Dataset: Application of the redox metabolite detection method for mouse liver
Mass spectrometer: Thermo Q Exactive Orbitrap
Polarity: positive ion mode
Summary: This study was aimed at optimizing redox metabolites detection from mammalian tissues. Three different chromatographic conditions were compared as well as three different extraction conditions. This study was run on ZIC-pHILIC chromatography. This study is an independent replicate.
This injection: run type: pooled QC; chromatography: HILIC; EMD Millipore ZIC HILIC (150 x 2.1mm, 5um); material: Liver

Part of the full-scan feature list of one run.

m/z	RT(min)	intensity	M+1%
118.079	8.81	3.5e5	-
344.146	8.88	7.4e5	15
252.077	8.88	4.9e5	-
280.092	8.91	5.9e5	-
387.070	8.91	5.1e5	16
210.089	8.91	3.9e5	-
156.085	8.91	3.4e5	-
199.021	8.91	3.3e5	-
333.086	8.93	4.1e7	12
133.080	8.93	2.0e6	9
130.050	8.93	9.7e5	-
398.033	8.93	5.0e5	-
162.076	8.93	4.8e5	-
114.066	8.93	3.5e5	-
350.180	8.93	3.5e5	-
132.077	8.96	5.2e7	0
180.087	8.96	3.8e5	-
230.096	8.98	2.5e7	9
90.055	8.98	9.2e6	4
74.097	8.98	6.5e6	-
186.106	8.98	1.8e6	9
258.124	8.98	8.4e5	-
773.076	8.98	7.2e5	22
133.074	8.98	5.2e5	-
370.052	8.98	4.3e5	15
248.095	8.98	4.2e5	-
128.018	9.01	2.4e6	4
104.107	9.01	5.7e5	11
695.132	9.01	5.6e5	25
125.000	9.01	4.2e5	-
97.029	9.01	3.1e5	-
215.070	9.01	3.0e5	-
258.110	9.03	1.4e8	9
136.062	9.03	2.3e6	8
523.048	9.03	5.9e5	-
598.099	9.03	5.1e5	-
259.107	9.03	4.5e5	-
723.113	9.03	4.4e5	-
184.073	9.03	4.4e5	-
126.018	9.03	3.2e5	-
127.032	9.03	2.8e5	-
348.070	9.06	1.1e8	11
232.091	9.06	1.1e6	-
233.113	9.06	7.7e5	17
426.047	9.06	7.5e5	9
126.017	9.06	5.1e5	-
108.011	9.06	5.0e5	-
84.044	9.08	2.3e6	-
129.066	9.08	1.2e6	9
148.004	9.08	7.0e5	-
127.021	9.08	5.9e5	-
167.048	9.08	4.8e5	-
775.073	9.08	2.9e5	-
198.097	9.08	2.8e5	-
114.091	9.10	9.0e5	-
170.058	9.10	8.8e5	-
147.070	9.10	4.9e5	-
130.045	9.10	3.8e5	-
126.022	9.13	7.2e7	2
376.051	9.13	6.3e5	-
177.039	9.13	4.9e5	-
251.036	9.15	4.0e6	5
501.066	9.15	1.1e6	14
147.070	9.15	8.1e5	-
108.011	9.15	6.4e5	-
110.027	9.15	3.4e5	-
84.044	9.18	3.6e6	6
101.071	9.18	1.0e6	8
626.080	9.18	7.7e5	18
126.017	9.18	5.9e5	-
143.048	9.18	4.5e5	-
126.026	9.18	4.1e5	-
751.094	9.18	3.6e5	31
126.018	9.18	3.3e5	-
127.019	9.18	2.8e5	-
147.076	9.20	9.8e7	6
130.050	9.20	7.9e7	5
171.076	9.20	7.3e5	-
126.027	9.20	5.0e5	-
131.047	9.20	3.0e5	-
84.044	9.23	3.3e6	6
148.073	9.23	8.1e5	-
345.078	9.23	3.2e5	-
147.071	9.25	6.6e5	-
130.045	9.25	6.2e5	-
147.081	9.28	4.8e5	-
130.054	9.28	4.5e5	-
664.116	9.30	1.1e7	26
146.092	9.30	7.9e6	5
332.561	9.30	1.9e6	32
542.069	9.30	4.1e5	23
73.790	9.30	3.8e5	-
123.055	9.33	1.9e6	7
190.071	9.33	1.6e6	9
342.139	9.33	1.4e6	-
118.086	9.33	8.9e5	-
162.112	9.33	7.6e5	-
133.061	9.33	4.8e5	-
189.123	9.35	1.1e6	9
172.060	9.35	3.7e5	-
261.144	9.38	7.2e6	11
84.044	9.40	1.1e6	-
169.058	9.40	8.4e5	-
686.097	9.40	3.3e5	21
212.053	9.40	2.9e5	-
74.096	9.43	8.1e6	5
156.077	9.43	2.7e6	-
102.128	9.43	3.2e5	-
537.042	9.43	3.0e5	23
356.072	9.48	4.8e5	-
148.060	9.55	5.2e6	-
90.055	9.55	9.7e5	-
146.165	9.55	3.7e5	8
377.050	9.55	3.6e5	15
355.068	9.58	4.3e6	-
194.058	9.58	8.9e5	6
144.982	9.58	4.1e5	-
104.071	9.60	1.1e6	-
152.049	9.65	7.0e5	-
371.042	9.65	6.4e5	-
364.121	9.65	3.0e5	-
114.091	9.68	8.0e5	-
106.050	9.68	5.0e5	-
238.045	9.68	2.8e5	-
148.060	9.70	1.7e7	6
102.055	9.70	4.8e5	-
76.039	9.70	4.4e5	-
222.079	9.75	1.4e6	8
216.063	9.78	1.3e6	7
342.139	9.78	9.0e5	12
249.108	9.78	4.8e5	-
399.144	9.80	5.8e6	18
118.061	9.80	5.5e5	-
309.129	9.80	3.1e5	-
505.069	9.83	3.2e7	20
560.079	9.83	2.6e6	18
527.051	9.83	1.8e6	18
306.075	9.83	8.3e5	10
206.055	9.83	7.9e5	5
184.065	9.83	7.8e5	-
162.076	9.83	7.7e5	8
184.062	9.83	3.5e5	-
710.117	9.83	2.9e5	29
144.066	9.83	2.8e5	-
262.050	9.85	2.6e6	4
688.135	9.85	1.1e6	27
367.139	9.85	9.3e5	14
125.000	9.85	3.8e5	-
184.073	9.88	1.1e8	5
176.103	9.90	1.5e6	6
159.076	9.90	1.3e6	7
114.091	9.90	8.2e5	-
134.045	9.90	5.6e5	-
298.096	9.90	3.2e5	19
333.140	9.93	1.8e6	13
448.048	9.93	8.2e5	22
164.074	9.93	5.2e5	-
378.069	9.93	4.6e5	9
173.021	9.95	8.8e6	4
98.984	9.95	2.1e6	-
345.034	9.95	8.8e5	7
306.129	9.95	5.2e5	12
140.011	9.95	3.9e5	-
195.003	9.98	2.1e6	3
367.016	9.98	3.5e5	-
218.079	10.00	3.6e5	-
250.998	10.00	3.2e5	-
218.150	10.00	3.0e5	13
74.096	10.04	7.3e6	5
428.036	10.04	4.9e6	11
497.057	10.04	4.9e5	15
450.019	10.04	3.8e5	7
519.039	10.04	3.1e5	-
102.128	10.04	2.8e5	-
544.457	10.07	3.2e5	34
325.043	10.11	3.5e6	10
245.113	10.11	3.1e5	-
249.063	10.11	3.1e5	-
205.082	10.15	4.1e6	7
608.089	10.15	2.2e6	19
166.071	10.15	1.2e6	6
204.087	10.15	1.0e6	9
347.025	10.15	6.4e5	9
138.055	10.15	3.5e5	-
276.119	10.15	3.2e5	-
489.115	10.18	2.8e6	16
630.071	10.18	5.7e5	21
176.067	10.22	1.5e6	6
357.122	10.26	4.2e5	17
74.096	10.29	4.9e6	-
175.083	10.29	1.1e6	5
365.105	10.29	3.0e5	-
137.046	10.33	6.4e5	-
349.054	10.40	2.3e6	11
137.046	10.40	8.6e5	6
371.036	10.40	8.3e5	10
146.165	10.44	3.7e5	8
277.139	10.48	8.2e5	11
232.140	10.51	2.8e5	-
74.096	10.55	5.2e6	-
142.026	10.59	6.4e5	-
324.059	10.62	4.3e5	9
283.019	10.66	7.3e5	9
379.084	10.66	6.0e5	20
374.129	10.66	4.5e5	14
142.948	10.66	4.2e5	-
74.097	10.70	4.7e6	-
335.074	10.70	3.4e5	-
342.139	10.80	6.4e5	13
309.129	10.80	3.3e5	9
223.075	10.80	2.9e5	-
74.097	10.84	4.8e6	-
219.005	10.84	1.1e6	8
313.029	10.84	9.5e5	8
237.016	10.84	6.2e5	11
273.037	10.84	5.0e5	8
243.026	10.84	4.4e5	8
447.068	10.88	4.9e5	14
252.992	10.91	2.9e5	-
104.107	10.95	2.3e6	-
508.003	10.95	3.4e5	15
405.009	10.99	1.5e6	10
422.036	10.99	7.7e5	12
584.089	10.99	6.5e5	17
589.044	10.99	5.3e5	18
104.107	11.06	7.3e6	-
74.096	11.13	4.0e6	-
364.065	11.17	4.2e6	11
386.047	11.17	9.7e5	11
152.057	11.17	4.5e5	-
291.130	11.21	4.0e5	11
104.107	11.24	1.5e7	6
744.082	11.24	1.0e6	25
309.129	11.24	3.0e5	-
283.019	11.28	1.7e6	6
225.016	11.28	7.2e5	6
127.039	11.28	6.8e5	8
261.037	11.28	4.9e5	-
243.026	11.28	4.8e5	6
560.079	11.28	3.7e5	-
207.005	11.28	3.6e5	-
305.000	11.28	3.1e5	-
278.063	11.28	3.0e5	-
427.095	11.32	5.3e5	14
104.107	11.39	1.5e7	0
74.096	11.46	4.6e6	-
342.139	11.50	2.1e6	13
118.086	11.50	9.1e5	-
309.129	11.50	4.7e5	-
147.077	11.50	3.6e5	-
162.113	11.50	3.6e5	-
132.077	11.50	2.9e5	-
364.121	11.50	2.8e5	-
258.110	11.50	2.8e5	-
657.124	11.75	2.9e5	23
74.096	11.79	3.9e6	-
635.141	11.79	2.6e6	25
265.112	11.79	4.2e5	14
242.642	11.79	3.0e5	22
651.108	11.79	3.0e5	23
613.159	11.83	1.5e7	24
307.083	11.83	2.2e6	23
212.095	11.83	1.9e6	-
184.073	11.83	6.9e5	-
342.139	12.01	2.3e6	14
162.076	12.01	9.7e5	5
203.150	12.01	9.1e5	7
309.129	12.01	5.5e5	-
118.086	12.01	5.3e5	-
130.159	12.01	4.5e5	-
162.113	12.01	3.8e5	-
305.134	12.01	3.7e5	-
364.121	12.01	3.4e5	-
147.076	12.01	3.2e5	-
258.110	12.01	3.2e5	-
243.965	12.23	1.3e6	8
320.001	12.23	4.2e5	12
464.941	12.23	3.4e5	17
74.096	12.33	3.8e6	-
130.159	12.33	4.3e5	-
128.954	12.41	3.4e5	-
298.187	12.59	8.7e5	12
114.091	12.59	6.0e5	-
128.954	12.59	6.0e5	-
133.097	12.70	5.9e5	-
189.160	12.77	2.3e6	9
116.071	12.92	1.6e6	6
133.097	12.92	1.3e6	5
115.087	12.92	5.4e5	5
191.139	12.92	3.0e5	-
74.096	12.95	3.9e6	-
74.097	13.03	3.5e6	-
74.096	13.10	3.8e6	-
130.159	13.17	4.2e5	-
74.096	13.21	3.8e6	-
128.954	13.36	7.3e5	-
161.129	13.43	7.9e5	9
128.954	13.54	7.0e5	-
74.097	13.61	3.4e6	-
128.954	13.76	7.5e5	-
74.096	13.87	3.9e6	-
130.086	13.87	5.0e5	-
130.086	14.09	3.3e6	6
147.113	14.11	6.3e6	6
74.096	14.11	4.5e6	-
191.077	14.16	3.9e5	6
246.181	14.24	4.6e6	12
74.096	14.39	4.7e6	-
118.086	14.39	9.5e5	-
342.139	14.39	6.3e5	-
204.123	14.39	2.8e5	-
128.954	14.44	6.3e5	-
137.071	14.52	8.1e5	-
118.086	14.54	4.7e5	-
342.139	14.54	2.9e5	-
128.954	14.57	6.8e5	-
74.097	14.64	4.1e6	-
175.119	14.77	1.4e6	6
185.127	14.84	1.1e6	-
74.097	14.87	4.4e6	-
128.954	14.92	7.5e5	-
74.096	15.07	4.2e6	-
118.086	15.32	9.7e5	-
342.139	15.32	7.5e5	-
204.123	15.32	3.6e5	-
364.121	15.32	3.5e5	-
162.113	15.32	3.2e5	-
128.954	15.47	7.2e5	-
118.086	15.92	2.1e6	-
342.139	15.92	1.1e6	-
162.076	15.92	7.6e5	6
162.112	15.92	6.8e5	-
204.123	15.92	6.5e5	-
364.121	15.92	5.6e5	-
258.110	15.92	3.7e5	-
184.073	15.92	3.1e5	-
132.077	15.92	2.9e5	-
74.096	15.95	3.7e6	-
118.086	16.07	6.9e5	-
342.139	16.07	3.9e5	-
136.062	16.15	3.9e5	-
128.954	16.35	6.0e5	-
74.096	16.45	4.3e6	-
114.091	16.45	5.9e5	-
128.954	16.65	6.3e5	-
113.107	17.03	2.9e5	-
74.097	17.21	4.6e6	-
128.954	17.26	6.2e5	-
128.954	17.31	5.5e5	-
74.096	17.63	3.7e6	-
128.954	17.81	6.0e5	-
74.096	17.86	3.9e6	-
113.107	17.96	3.2e5	-
74.096	17.99	3.5e6	-
128.953	18.16	6.5e5	-
74.097	18.19	3.3e6	-
74.096	18.29	3.4e6	-
74.097	18.36	3.2e6	-
74.096	18.41	3.5e6	-
128.954	18.41	7.4e5	-
139.123	18.46	4.4e5	-
113.107	18.49	3.5e5	-
135.102	18.51	5.2e5	-
130.159	18.59	2.8e5	-
128.954	18.77	1.1e6	-
74.097	19.17	3.7e6	-
74.097	19.24	4.0e6	-
128.954	19.24	3.5e6	-
146.165	19.27	5.2e5	-
113.107	19.27	4.3e5	-
128.954	19.44	5.2e6	-
74.096	19.62	3.6e6	-
486.839	19.65	3.8e5	-
234.918	19.67	1.7e6	-
274.910	19.67	1.5e6	2
340.882	19.67	8.6e5	4
168.946	19.67	7.2e5	-
552.811	19.67	4.3e5	-
380.874	19.75	6.6e5	-
128.954	19.77	6.8e6	-
446.846	19.77	5.8e5	-
74.096	19.87	3.2e6	-
250.891	20.05	4.4e5	-
290.884	20.05	3.8e5	-
144.927	20.07	1.8e6	1
74.096	20.10	3.4e6	-
266.865	20.12	3.5e5	-
282.839	20.17	3.7e5	-
94.930	20.20	3.9e5	-
298.813	20.40	4.8e5	-
178.873	20.47	8.0e5	-
176.875	20.50	3.6e6	-
94.930	20.53	7.5e5	-
314.787	20.60	4.6e5	-
94.930	20.65	7.8e5	-
74.097	20.78	3.1e6	-
113.107	20.78	4.1e5	-
144.928	20.88	3.7e5	-
